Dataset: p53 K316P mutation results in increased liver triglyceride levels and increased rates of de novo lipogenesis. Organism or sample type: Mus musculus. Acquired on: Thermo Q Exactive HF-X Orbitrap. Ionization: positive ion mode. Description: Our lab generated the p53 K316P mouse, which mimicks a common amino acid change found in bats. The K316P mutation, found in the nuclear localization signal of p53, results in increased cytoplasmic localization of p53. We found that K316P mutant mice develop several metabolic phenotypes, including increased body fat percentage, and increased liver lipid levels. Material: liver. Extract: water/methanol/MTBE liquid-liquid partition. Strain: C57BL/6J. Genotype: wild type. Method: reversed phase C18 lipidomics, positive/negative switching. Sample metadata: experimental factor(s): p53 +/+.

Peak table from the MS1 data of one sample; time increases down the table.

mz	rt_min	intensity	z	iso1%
1464.8965	10.94	8.3e6	1	65
840.5754	10.94	7.0e6	1	70
816.5485	10.94	6.8e6	-	-
900.5886	10.94	6.2e6	1	48
1674.2418	10.94	6.0e6	1	78
707.5028	10.94	3.9e6	1	38
663.4949	10.94	3.0e6	-	-
749.5091	10.94	2.4e6	-	-
1201.8669	10.94	1.9e6	-	-
764.5739	10.94	1.7e6	-	-
837.5468	10.94	1.6e6	-	-
793.6264	10.94	1.4e6	-	-
1601.2317	10.96	1.2e7	1	60
1662.2440	10.96	1.0e7	1	93
1632.1971	10.96	7.4e6	1	89
1562.1116	10.96	7.4e6	1	100
1546.2181	10.96	6.8e6	-	-
1521.2058	10.96	6.1e6	-	-
764.5230	10.96	4.9e6	1	49
652.5389	10.96	3.8e6	-	-
914.6646	10.96	3.3e6	-	-
1499.9305	10.96	2.4e6	-	-
630.6177	10.96	2.3e6	-	-
877.5940	10.96	1.8e6	-	-
1586.1147	10.96	1.7e6	-	-
287.2371	10.98	2.1e7	1	18
669.5457	10.98	1.8e7	1	50
686.5725	10.98	1.5e7	1	46
269.2266	10.98	1.5e7	1	16
691.5284	10.98	1.4e7	1	43
625.5198	10.98	1.4e7	1	50
1564.1342	10.98	1.2e7	1	87
387.2898	10.98	8.2e6	-	-
1639.2460	10.98	8.1e6	-	-
1609.2055	10.98	6.5e6	-	-
790.5643	10.98	4.4e6	1	45
203.1798	10.98	3.3e6	-	-
279.0935	10.98	3.1e6	-	-
713.5908	10.98	2.4e6	-	-
835.2822	10.98	2.4e6	-	-
808.5243	10.98	2.4e6	-	-
1279.8273	10.98	2.1e6	1	115
491.3732	10.98	1.4e6	-	-
536.6136	11.00	2.2e7	1	38
1552.1329	11.00	2.1e7	1	96
681.4862	11.00	1.8e7	1	43
1438.8806	11.00	1.6e7	1	86
1548.1314	11.00	6.9e6	1	68
1473.9166	11.00	5.6e6	1	79
799.6369	11.00	4.8e6	-	-
664.4570	11.00	4.3e6	-	-
1091.7641	11.00	4.1e6	-	-
1590.1804	11.00	3.2e6	-	-
1547.1148	11.00	3.2e6	-	-
1494.8482	11.00	2.8e6	-	-
332.2951	11.00	2.6e6	-	-
1235.7996	11.00	2.6e6	1	79
696.6500	11.00	2.5e6	-	-
343.2955	11.00	1.9e6	-	-
1522.1213	11.02	2.7e7	1	96
1534.1220	11.02	2.2e7	1	99
804.5525	11.02	1.7e7	1	52
584.5255	11.02	1.4e7	1	44
1520.1052	11.02	8.8e6	1	83
285.2215	11.02	6.0e6	-	-
294.3158	11.02	5.5e6	-	-
1496.1066	11.02	5.5e6	-	-
591.5355	11.02	4.3e6	-	-
1253.8097	11.02	4.2e6	1	76
484.2827	11.02	3.9e6	-	-
604.6035	11.02	3.8e6	-	-
285.2426	11.02	3.6e6	-	-
523.4727	11.02	3.6e6	1	55
1574.1130	11.02	3.5e6	1	86
1545.0977	11.02	3.4e6	-	-
1532.1380	11.02	2.7e6	-	-
264.2688	11.02	1.6e6	-	-
830.5696	11.02	1.6e6	-	-
874.6706	11.02	1.5e6	-	-
383.3158	11.02	1.3e6	-	-
1107.7856	11.02	1.3e6	-	-
689.5105	11.02	1.1e6	-	-
1504.1122	11.05	2.0e7	1	101
392.2926	11.05	1.3e7	1	27
732.5532	11.05	6.3e6	1	73
605.4545	11.05	6.1e6	-	-
875.7899	11.05	4.6e6	-	-
898.7843	11.05	4.2e6	-	-
876.7981	11.05	4.2e6	1	35
873.7732	11.05	4.0e6	-	-
882.6573	11.05	3.4e6	-	-
900.8025	11.05	3.0e6	-	-
896.7691	11.05	3.0e6	-	-
1512.1275	11.05	2.8e6	-	-
330.2792	11.05	2.8e6	-	-
1510.1222	11.05	2.6e6	-	-
766.6554	11.05	2.5e6	1	69
879.7427	11.05	2.5e6	-	-
902.8149	11.05	2.1e6	-	-
563.4658	11.05	1.9e6	-	-
1399.3161	11.05	1.8e6	-	-
980.7978	11.05	1.4e6	-	-
702.5434	11.07	2.4e7	1	44
780.5500	11.07	6.1e6	1	55
717.5428	11.07	4.1e6	-	-
1237.8130	11.07	4.0e6	-	-
756.5521	11.07	3.8e6	1	54
724.5257	11.07	3.7e6	-	-
796.5256	11.07	3.1e6	-	-
804.5902	11.07	1.7e6	-	-
495.4413	11.07	1.3e6	-	-
886.6301	11.09	1.1e7	1	54
716.5945	11.09	4.4e6	-	-
439.3785	11.09	2.0e6	-	-
663.4545	11.11	1.1e7	-	-
1208.0031	11.11	9.4e6	1	89
842.5657	11.11	4.4e6	-	-
813.5486	11.11	3.8e6	-	-
1541.1695	11.11	3.0e6	1	121
355.2844	11.11	1.9e6	-	-
263.2370	11.14	1.9e7	-	-
282.2792	11.14	1.4e7	1	21
890.6643	11.14	1.4e7	1	58
538.5198	11.14	1.1e7	-	-
1234.0187	11.14	1.0e7	1	79
245.2265	11.14	1.0e7	-	-
755.5754	11.14	1.0e7	1	23
695.5603	11.14	3.6e6	1	68
712.5881	11.14	3.1e6	-	-
1614.2418	11.14	3.0e6	1	90
1584.1958	11.16	1.7e7	1	101
617.5502	11.16	1.6e7	1	41
1676.2594	11.16	1.5e7	1	102
742.6120	11.16	1.1e7	1	47
1608.1915	11.16	7.6e6	1	92
1596.1919	11.16	6.4e6	-	-
1548.1870	11.16	5.8e6	1	80
218.6785	11.16	5.5e6	-	-
1634.2124	11.16	5.1e6	1	105
1622.2202	11.16	4.9e6	-	-
1606.1726	11.16	4.7e6	-	-
1556.1616	11.16	4.5e6	-	-
527.4833	11.16	4.4e6	-	-
1260.0323	11.16	3.9e6	-	-
1594.1780	11.16	3.8e6	-	-
265.2527	11.16	3.4e6	-	-
1532.1612	11.16	2.9e6	1	70
1659.2136	11.16	2.8e6	-	-
1524.1965	11.18	2.6e7	1	83
728.5597	11.18	1.9e7	1	44
751.5236	11.18	1.2e7	1	33
1558.1784	11.18	1.1e7	1	70
1572.1936	11.18	1.1e7	-	-
1546.1778	11.18	1.1e7	-	-
800.5554	11.18	9.1e6	1	41
876.5889	11.18	8.9e6	1	40
1648.2274	11.18	5.0e6	1	106
1516.1690	11.18	4.6e6	1	77
1187.7494	11.18	4.5e6	1	90
725.5103	11.18	4.1e6	-	-
1403.1057	11.18	3.8e6	1	48
524.3714	11.18	3.6e6	-	-
1598.2072	11.20	2.0e7	1	65
1653.2631	11.20	1.1e7	-	-
780.6272	11.20	9.5e6	-	-
768.6448	11.20	2.7e6	-	-
365.3052	11.22	3.2e6	-	-
218.6750	11.22	3.1e6	-	-
578.6603	11.22	2.2e6	-	-
1547.2554	11.24	1.7e7	1	87
849.6231	11.24	1.2e7	1	59
1597.3157	11.24	5.2e6	-	-
1569.2397	11.24	4.4e6	-	-
1570.3097	11.27	1.7e7	1	95
1654.2725	11.27	1.0e7	1	72
1544.2908	11.27	9.3e6	1	100
778.5771	11.27	8.5e6	1	47
722.5465	11.27	8.3e6	1	55
1624.2225	11.27	7.7e6	-	-
741.6280	11.27	7.4e6	1	37
1621.2705	11.27	7.2e6	-	-
793.6584	11.27	6.1e6	1	54
734.6065	11.27	5.6e6	-	-
1647.2831	11.27	5.3e6	-	-
600.5708	11.27	4.3e6	-	-
748.5623	11.27	4.3e6	1	72
877.6528	11.27	3.5e6	-	-
876.6472	11.27	3.4e6	-	-
226.1202	11.27	1.2e6	-	-
1662.2624	11.27	1.1e6	-	-
808.6387	11.29	2.8e7	1	32
1470.9062	11.29	1.5e7	1	81
1650.2368	11.29	1.1e7	1	89
777.5409	11.29	1.0e7	1	37
681.5811	11.29	8.3e6	1	48
548.5407	11.29	7.6e6	1	47
1492.8871	11.29	6.6e6	1	72
730.5724	11.29	6.6e6	1	38
1090.7611	11.29	5.9e6	-	-
874.6682	11.29	5.1e6	1	65
